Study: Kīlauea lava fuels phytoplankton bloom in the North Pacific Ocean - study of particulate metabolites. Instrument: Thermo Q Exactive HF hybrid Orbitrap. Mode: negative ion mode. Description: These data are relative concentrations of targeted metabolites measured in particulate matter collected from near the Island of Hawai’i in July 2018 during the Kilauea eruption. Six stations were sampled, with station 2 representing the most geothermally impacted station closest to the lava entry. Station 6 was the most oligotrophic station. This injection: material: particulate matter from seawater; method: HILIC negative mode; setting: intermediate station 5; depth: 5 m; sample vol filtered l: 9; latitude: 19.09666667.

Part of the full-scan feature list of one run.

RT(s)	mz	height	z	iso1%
1230	68.0129	2.8e5	-	-
1230	148.0508	2.1e5	-	-
1230	120.0557	1.5e5	-	-
1230	82.0399	1.4e5	-	-
1230	92.0243	1.4e5	-	-
1230	118.0401	1.3e5	-	-
1230	105.0447	1.3e5	-	-
1230	163.0618	1.1e5	-	-
1230	81.0446	9.1e4	-	-
1230	159.0669	9.0e4	-	-
1230	350.8679	8.3e4	-	-
1230	95.0239	7.4e4	-	-
1231	61.0095	1.3e5	-	-
1231	60.9742	1.3e5	-	-
1232	171.1383	8.4e4	-	-
1234	174.9405	1.3e5	-	-
1234	61.1145	3.6e5	-	-
1234	270.0660	1.2e5	-	-
1234	109.9410	9.3e4	-	-
1237	214.0811	1.9e5	-	-
1237	61.0359	1.8e5	-	-
1237	60.9574	1.4e5	-	-
1237	312.3979	5.7e4	-	-
1238	61.1145	3.5e5	-	-
1238	264.9432	1.1e5	-	-
1238	145.0511	8.3e4	-	-
1239	130.9827	2.6e5	-	-
1239	61.0088	1.3e5	-	-
1241	117.0183	7.3e4	-	-
1241	227.0576	6.8e4	-	-
1242	162.9761	1.3e5	-	-
1242	87.0076	7.7e4	-	-
1242	172.9762	7.0e4	-	-
1243	228.0700	1.2e5	-	-
1243	222.9298	9.7e4	-	-
1243	237.1246	9.0e4	-	-
1243	384.1291	6.0e4	-	-
1244	171.1383	9.2e4	-	-
1244	96.9763	8.1e4	-	-
1244	350.8677	6.1e4	-	-
1246	61.0269	2.1e5	-	-
1246	311.8975	9.5e4	-	-
1246	138.0187	8.1e4	-	-
1246	283.6295	6.9e4	-	-
1247	150.9586	1.8e5	-	-
1247	348.8813	7.2e4	-	-
1248	61.0093	1.0e5	-	-
1248	82.0286	6.6e4	-	-
1249	117.0183	6.3e4	-	-
1250	114.9351	3.4e5	-	-
1252	61.0169	1.9e5	-	-
1252	60.9667	1.4e5	-	-
1252	560.8761	7.6e4	-	-
1252	350.8677	6.2e4	-	-
1253	61.0359	1.7e5	-	-
1253	60.9746	9.7e4	-	-
1254	114.9351	3.2e5	-	-
1254	61.0108	8.3e4	-	-
1255	103.9884	1.8e5	-	-
1255	63.9995	1.1e5	-	-
1256	60.8719	9.8e4	-	-
1256	132.8669	8.8e4	-	-
1256	190.9181	8.1e4	-	-
1257	132.0558	3.4e5	-	-
1257	91.0290	3.2e5	-	-
1257	134.9597	7.1e4	-	-
1257	125.8992	3.6e5	-	-
1257	264.9433	1.0e5	-	-
1258	249.9706	9.2e4	-	-
1260	117.9276	8.0e4	-	-
1262	228.0701	8.6e4	-	-
1263	145.0511	3.0e5	-	-
1263	148.0508	2.2e5	-	-
1263	82.0286	1.5e5	-	-
1264	94.9560	6.0e4	-	-
1265	222.9298	1.2e5	-	-
1266	104.9852	1.9e5	-	-
1266	161.9794	1.3e5	-	-
1266	60.9475	9.6e4	-	-
1267	171.1383	8.2e4	-	-
1267	136.9786	4.5e4	-	-
1268	105.9348	1.7e5	-	-
1269	114.9352	3.6e5	-	-
1269	61.0270	2.2e5	-	-
1269	60.9792	1.1e5	-	-
1269	163.0618	1.1e5	-	-
1269	99.9246	8.8e4	-	-
1270	134.0351	9.1e4	-	-
1271	61.0092	1.0e5	-	-
1272	206.9522	3.6e5	-	-
1272	60.9666	1.3e5	-	-
1272	310.8983	6.2e4	-	-
1273	120.0556	1.3e5	-	-
1273	207.9531	1.2e5	-	-
1273	129.0548	9.4e4	-	-
1273	129.0912	9.3e4	-	-
1273	250.9630	7.4e4	-	-
1273	312.8972	6.5e4	-	-
1274	125.8992	2.5e5	-	-
1274	218.9696	9.2e4	-	-
1274	138.9134	6.7e4	-	-
1276	227.7393	1.4e5	-	-
1276	87.0076	9.4e4	-	-
1277	211.2823	7.6e4	-	-
1277	283.6296	7.2e4	-	-
1278	61.0272	1.9e5	-	-
1279	160.9785	3.3e5	-	-
1279	136.9398	7.3e4	-	-
1280	214.0800	2.3e5	-	-
1280	184.0069	2.2e5	-	-
1280	94.9559	8.7e4	-	-
1280	107.9331	5.9e4	-	-
1280	158.0075	2.9e5	-	-
1280	131.0353	2.6e5	-	-
1280	105.0446	2.0e5	-	-
1280	90.0086	1.9e5	-	-
1280	130.0400	1.8e5	-	-
1280	118.0401	1.6e5	-	-
1280	234.9471	9.7e4	-	-
1280	354.8823	5.1e4	-	-
1281	61.0359	1.5e5	-	-
1282	61.0270	2.3e5	-	-
1282	176.9562	2.0e5	-	-
1283	60.9670	1.2e5	-	-
1284	228.0699	1.2e5	-	-
1284	249.9706	9.4e4	-	-
1285	141.9368	1.1e5	-	-
1285	138.9430	8.8e4	-	-
1285	134.9596	7.0e4	-	-
1286	60.8698	3.3e5	-	-
1286	116.9334	2.0e5	-	-
1286	136.9413	9.5e4	-	-
1286	86.0236	7.9e4	-	-
1287	164.9388	1.3e5	-	-
1287	61.0096	1.2e5	-	-
1287	200.9116	1.2e5	-	-
1287	60.9787	1.1e5	-	-
1287	311.8979	8.0e4	-	-
1288	60.9474	2.1e5	-	-
1288	112.9845	6.2e4	-	-
1289	111.9364	2.1e5	-	-
1289	87.0440	1.7e5	-	-
1289	226.8751	8.7e4	-	-
1290	186.9329	2.3e5	-	-
1290	224.8777	2.3e5	-	-
1290	61.0050	1.3e5	-	-
1292	121.0280	3.0e5	-	-
1292	85.0283	2.1e5	-	-
1292	138.0188	2.1e5	-	-
1292	101.0233	1.9e5	-	-
1292	89.0232	1.3e5	-	-
1292	152.0344	1.3e5	-	-
